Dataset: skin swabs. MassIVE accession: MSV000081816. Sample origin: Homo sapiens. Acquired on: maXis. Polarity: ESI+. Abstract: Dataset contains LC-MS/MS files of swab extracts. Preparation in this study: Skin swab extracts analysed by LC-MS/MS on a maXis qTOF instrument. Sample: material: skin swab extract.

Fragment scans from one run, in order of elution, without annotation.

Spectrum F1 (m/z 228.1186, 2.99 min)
Large (>25%): 115.034

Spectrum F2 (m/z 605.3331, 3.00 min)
Large (>25%): 605.335 536.322 170.085 131.087
Small (<25%): 603.170 351.044 346.177 323.160 279.146 260.090

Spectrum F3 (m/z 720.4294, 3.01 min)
Large (>25%): 720.435 706.420 676.411 438.270 380.231 336.201
Small (<25%): 468.283 306.201 204.132 111.045

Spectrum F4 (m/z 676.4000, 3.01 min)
Large (>25%): 676.408 674.339 673.338 482.304 482.270 394.242 350.219 306.186 133.089
Small (<25%): 244.087

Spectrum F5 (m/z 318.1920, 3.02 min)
Large (>25%): 193.050 177.112 133.087 124.081 102.068 89.061
Small (<25%): 271.201 221.137 188.125 168.103

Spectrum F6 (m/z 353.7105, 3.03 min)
Large (>25%): 336.209 317.169 317.109 292.176 271.812 248.145 205.121 186.113 167.068 89.060

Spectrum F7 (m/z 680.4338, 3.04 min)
Large (>25%): 655.694 635.384 464.125 450.708 438.824 337.092 235.126 213.130 133.086 81.032

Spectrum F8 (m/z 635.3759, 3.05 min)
Large (>25%): 633.094 382.237 353.215 285.125 221.135 191.091 177.112 133.088 111.079 89.063

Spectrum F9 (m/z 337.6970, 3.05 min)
Large (>25%): 329.175 280.972 251.154 245.152 231.100 228.097 210.126 189.041 171.116 166.094

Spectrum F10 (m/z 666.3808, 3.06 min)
Large (>25%): 657.334 650.358 649.368 622.017 235.115 229.122 207.123 177.114 133.086 103.040

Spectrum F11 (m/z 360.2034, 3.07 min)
Large (>25%): 360.203 351.212 306.190 300.203 177.109 175.095 133.088 91.081 89.079 89.059

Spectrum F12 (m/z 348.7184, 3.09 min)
Large (>25%): 340.212 177.112 133.086 89.061
Small (<25%): 333.302 329.669 283.163 265.164 221.136 155.100

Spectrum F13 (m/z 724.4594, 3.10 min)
Large (>25%): 724.467
Small (<25%): 710.395 679.421 604.280 440.276 392.186 265.163 177.113 133.085 131.107

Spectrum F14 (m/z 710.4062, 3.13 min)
Large (>25%): 710.416 103.039
Small (<25%): 694.364 693.383 262.119 162.112 135.103 133.087 130.045 127.081

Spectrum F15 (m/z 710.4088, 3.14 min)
Large (>25%): 710.407
Small (<25%): 707.352 694.398 523.167 523.024 521.171 335.141 205.089 177.117 175.093

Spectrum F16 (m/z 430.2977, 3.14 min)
Large (>25%): 413.315 413.264 401.696 253.080 240.120 228.120 227.065 192.129 191.121 133.086

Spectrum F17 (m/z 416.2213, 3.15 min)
Large (>25%): 383.188 380.238 337.202 233.070 229.115 228.119
Small (<25%): 409.734 398.255 397.752 226.106

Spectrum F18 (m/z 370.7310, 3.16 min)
Large (>25%): 362.231 265.165 243.151 177.112 133.085 89.059
Small (<25%): 221.135 200.125 199.126 164.103

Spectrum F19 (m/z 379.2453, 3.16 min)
Large (>25%): 370.739 362.220 133.086
Small (<25%): 327.157 315.968 243.147 241.132 221.138 188.106 177.111

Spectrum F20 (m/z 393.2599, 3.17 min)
Large (>25%): 382.732 377.322 377.251 334.035 327.159 311.205 287.204 261.187 177.111 133.085

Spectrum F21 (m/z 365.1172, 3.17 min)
Large (>25%): 365.122
Small (<25%): 329.041 320.224 308.151 307.150 301.179 240.141 233.148 221.134 155.105

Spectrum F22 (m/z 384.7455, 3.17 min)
Large (>25%): 339.236 338.105 319.199 316.172 308.819 299.176 293.181 177.114 174.117 133.088

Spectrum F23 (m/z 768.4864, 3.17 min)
Large (>25%): 768.489 750.011 712.085 628.052 246.148 133.088
Small (<25%): 753.100 593.029 492.977 299.049

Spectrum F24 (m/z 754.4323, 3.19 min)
Large (>25%): 407.274 375.053 354.952 344.188 338.213 235.109 177.113 147.066 115.044 103.039

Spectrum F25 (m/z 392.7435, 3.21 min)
Large (>25%): 384.238 177.110 133.085 89.060
Small (<25%): 384.738 309.205 265.166 223.146 221.137 199.127

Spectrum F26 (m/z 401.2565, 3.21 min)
Large (>25%): 393.248 392.749 384.737 384.240 383.263 265.163 221.142 177.112 133.084 89.059

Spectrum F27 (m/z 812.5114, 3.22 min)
Large (>25%): 812.523 745.918
Small (<25%): 754.670 738.360 639.867 636.906 605.332 486.276 426.261 228.120

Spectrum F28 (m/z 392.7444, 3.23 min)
Large (>25%): 384.740 384.236 221.141 177.113 168.107 133.086 103.040 89.057
Small (<25%): 391.207 309.195

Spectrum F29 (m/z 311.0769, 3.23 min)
Large (>25%): 218.023
Small (<25%): 269.067 267.165 253.143 220.768 208.100 197.155 186.009 170.053 127.146

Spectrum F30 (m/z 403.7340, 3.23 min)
Large (>25%): 395.267 395.234 387.182 382.158 329.169 253.085 171.125 143.086 133.084 90.063

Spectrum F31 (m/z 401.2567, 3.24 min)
Large (>25%): 384.237 383.263 228.128 177.111 133.086 103.040 102.068 89.058
Small (<25%): 395.731 145.085

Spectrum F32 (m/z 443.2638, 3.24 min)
Large (>25%): 437.232 427.254 419.225 415.258 404.744 394.244 337.198 336.208 133.088 89.061

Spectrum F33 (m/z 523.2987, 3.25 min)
Large (>25%): 523.306 364.163
Small (<25%): 481.288 458.138 431.965 397.162 327.199 278.883 219.124 87.037

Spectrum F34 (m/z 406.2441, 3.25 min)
Large (>25%): 193.050 177.111 133.086 89.060
Small (<25%): 406.247 388.177 387.160 265.168 237.077 199.122

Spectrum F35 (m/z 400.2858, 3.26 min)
Large (>25%): 383.260 273.203 205.135 147.101 103.040
Small (<25%): 384.259 381.188 249.161 164.103 132.095

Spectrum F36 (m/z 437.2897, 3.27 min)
Large (>25%): 428.790 323.034 285.164 133.087
Small (<25%): 394.035 344.134 279.133 229.112 221.138 199.096

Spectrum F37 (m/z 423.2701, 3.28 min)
Large (>25%): 406.239 265.156 177.119 133.087 89.058
Small (<25%): 362.250 348.216 308.139 199.118 178.124

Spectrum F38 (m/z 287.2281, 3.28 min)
Large (>25%): 184.171
Small (<25%): 287.226 268.157 251.127 228.137 185.175 178.037 174.109 161.099 149.096

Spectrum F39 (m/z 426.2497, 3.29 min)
Large (>25%): 424.159 410.167 406.755 406.254 262.121 227.141 206.155 133.086 131.072 104.079

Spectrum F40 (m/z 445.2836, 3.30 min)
Large (>25%): 439.253 437.271 436.773 428.262 427.287 243.155 177.113 161.119 133.086 89.060

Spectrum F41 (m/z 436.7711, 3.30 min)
Large (>25%): 428.266 221.136 177.110 133.087 89.058
Small (<25%): 436.773 428.752 265.169 199.126 188.102

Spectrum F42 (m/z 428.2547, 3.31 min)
Large (>25%): 221.141 177.112 155.099 133.085 89.058
Small (<25%): 363.917 265.161 243.151 199.127 117.090

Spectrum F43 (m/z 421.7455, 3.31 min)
Large (>25%): 420.222 419.230 406.250 375.180 244.081 228.120 199.121 103.039 87.042
Small (<25%): 404.231

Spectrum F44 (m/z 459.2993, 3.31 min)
Large (>25%): 450.788 338.104 328.692 328.063 275.143 243.160 199.126 177.113 133.087 89.060

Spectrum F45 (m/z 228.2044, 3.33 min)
Large (>25%): 183.149
Small (<25%): 228.206 211.129 209.076 184.154 170.002 156.138 106.086 80.950

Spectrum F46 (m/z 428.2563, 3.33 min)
Large (>25%): 177.109 133.085 89.062
Small (<25%): 426.251 387.222 237.069 161.119 155.107 147.105 134.089

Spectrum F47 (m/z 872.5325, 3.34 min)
Large (>25%): 872.533 846.377 715.688 691.472 635.394 514.192 457.230 398.982 242.060 167.111

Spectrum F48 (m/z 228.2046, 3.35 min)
Large (>25%): 191.103 186.951 183.177 183.154 171.119 156.134
Small (<25%): 145.952 114.978 107.874

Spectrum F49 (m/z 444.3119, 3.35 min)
Large (>25%): 427.290 369.244
Small (<25%): 428.767 394.282 243.149 199.124 178.102 147.101 121.027 89.057

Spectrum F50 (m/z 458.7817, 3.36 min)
Large (>25%): 450.277 177.114 133.087 89.059
Small (<25%): 458.788 265.167 232.130 221.139 188.104 117.055

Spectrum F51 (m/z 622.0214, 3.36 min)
Large (>25%): 622.028
Small (<25%): 620.384 619.870 611.352 597.280 540.002 458.230 417.334 245.933 177.112

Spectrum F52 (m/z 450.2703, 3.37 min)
Large (>25%): 431.187 221.147 193.049 177.112 134.088 133.085
Small (<25%): 353.271 175.094 168.107 89.062

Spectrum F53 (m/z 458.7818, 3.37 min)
Large (>25%): 450.275 441.274 397.246 256.123 221.138 213.121 177.114 133.087 89.062
Small (<25%): 295.182

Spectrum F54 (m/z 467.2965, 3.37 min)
Large (>25%): 461.776 458.799 451.280 254.146 232.127 188.101 178.114 166.088 133.084 89.058

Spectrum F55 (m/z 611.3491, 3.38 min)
Large (>25%): 600.341 594.279 394.218 371.234 317.147 263.144 243.123 177.117 133.086 89.062

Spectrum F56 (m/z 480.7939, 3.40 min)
Large (>25%): 177.111 133.087 89.059
Small (<25%): 479.245 472.778 472.282 327.208 265.168 230.162 221.140

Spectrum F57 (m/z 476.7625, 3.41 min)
Large (>25%): 455.224 370.927 293.130 228.128 194.052 193.053 175.099 165.101 119.887 103.036

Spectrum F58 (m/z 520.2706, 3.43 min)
Large (>25%): 520.275 502.231 237.076 193.053 133.084 89.060
Small (<25%): 504.242 494.916 475.223 284.150

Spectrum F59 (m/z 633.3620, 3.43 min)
Large (>25%): 584.817 498.248 396.122 392.258 287.152 255.137 208.075 177.110 133.088 89.068

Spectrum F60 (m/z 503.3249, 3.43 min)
Large (>25%): 501.754 177.115 133.086 89.059
Small (<25%): 501.262 309.192 243.159 221.134 205.144 175.102
